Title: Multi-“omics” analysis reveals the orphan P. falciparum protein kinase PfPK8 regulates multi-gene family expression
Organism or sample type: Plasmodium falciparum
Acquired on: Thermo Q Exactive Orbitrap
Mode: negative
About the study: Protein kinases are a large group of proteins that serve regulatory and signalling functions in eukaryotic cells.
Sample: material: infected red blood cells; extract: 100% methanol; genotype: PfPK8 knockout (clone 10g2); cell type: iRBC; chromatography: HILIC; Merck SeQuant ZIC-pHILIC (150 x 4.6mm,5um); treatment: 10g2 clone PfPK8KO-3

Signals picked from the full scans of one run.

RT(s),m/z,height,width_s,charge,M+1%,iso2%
951,112.977,2.2e5,11,-,-,-
951,112.996,1.2e5,19,-,-,-
951,172.559,7.0e4,9,-,-,-
951,170.023,6.7e4,10,-,-,-
951,737.962,5.7e4,8,-,-,-
951,781.907,5.3e4,8,-,-,-
952,333.059,5.2e5,11,1,11,-
952,444.103,2.1e5,12,1,13,-
952,694.919,1.6e5,12,-,-,-
952,360.117,9.4e4,11,-,-,-
952,396.200,7.4e4,13,-,-,-
952,498.966,6.0e4,9,-,-,-
953,357.949,1.8e5,14,-,-,-
953,259.971,1.7e5,14,-,-,-
953,339.179,1.3e5,19,1,20,-
953,334.126,1.2e5,11,-,-,-
953,328.115,1.1e5,12,-,-,-
953,596.942,6.7e4,10,-,-,-
954,455.925,1.5e5,14,-,-,-
954,651.877,1.3e5,21,-,-,-
954,553.901,9.6e4,17,-,-,-
954,216.981,6.3e4,24,-,-,-
954,432.102,5.6e4,11,-,-,-
955,112.993,1.9e5,20,-,-,-
955,140.023,1.2e5,8,-,-,-
955,367.065,6.8e4,8,-,-,-
956,254.913,2.1e5,33,-,-,-
956,472.169,1.1e5,19,-,-,-
957,330.880,6.8e4,12,-,-,-
957,439.086,5.7e4,13,-,-,-
958,564.954,1.4e5,11,-,-,-
958,428.856,7.9e4,13,-,-,-
959,198.918,8.8e4,41,-,-,-
959,761.004,8.4e4,8,-,-,-
959,325.184,5.3e4,23,-,-,-
959,164.072,5.1e4,548,-,-,-
960,216.928,3.8e5,61,-,-,-
960,203.067,3.5e5,12,1,10,-
960,663.027,2.3e5,9,1,20,-
960,484.987,1.6e5,10,-,-,-
